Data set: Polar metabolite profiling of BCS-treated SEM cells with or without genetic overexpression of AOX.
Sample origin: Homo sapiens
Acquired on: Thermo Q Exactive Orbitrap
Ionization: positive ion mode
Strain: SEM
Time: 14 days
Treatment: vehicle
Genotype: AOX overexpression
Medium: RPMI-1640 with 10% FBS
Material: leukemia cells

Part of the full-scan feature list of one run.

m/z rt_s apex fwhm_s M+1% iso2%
158.117 185 5.3e5 15 10 -
248.077 185 4.2e5 14 14 -
271.091 185 1.8e5 15 - -
90.055 185 9.7e4 17 - -
80.049 185 5.9e4 76 - -
170.081 185 4.7e4 9 - -
109.101 185 4.2e4 18 - -
261.120 185 3.9e4 11 - -
290.086 186 2.1e5 15 - -
103.955 186 5.9e4 20 - -
254.107 186 4.1e4 33 - -
200.055 188 1.9e5 17 - -
190.107 188 1.5e5 108 - -
216.050 188 1.1e5 15 - -
409.013 188 5.1e4 9 - -
430.995 188 4.3e4 6 - -
197.153 188 4.0e4 15 - -
232.117 189 2.0e5 20 - -
761.983 189 1.6e5 26 26 -
169.133 189 8.9e4 20 - -
235.059 189 8.2e4 12 - -
504.886 189 7.3e4 15 - -
218.080 189 7.0e4 23 - -
204.086 189 5.7e4 34 - -
344.115 189 5.1e4 12 - -
87.104 189 4.8e4 21 - -
247.166 191 2.8e5 112 - -
167.093 191 1.9e5 26 - -
166.086 191 1.0e5 44 - -
693.985 191 5.5e4 15 - -
304.083 191 4.5e4 11 - -
212.149 191 4.3e4 9 - -
156.065 192 1.8e5 48 - -
120.065 192 8.7e4 23 - -
270.154 192 8.6e4 39 - -
399.062 192 6.7e4 23 - -
173.091 192 4.8e4 12 - -
246.169 194 3.9e5 24 - -
124.112 194 1.4e5 31 - -
190.049 194 8.8e4 107 - -
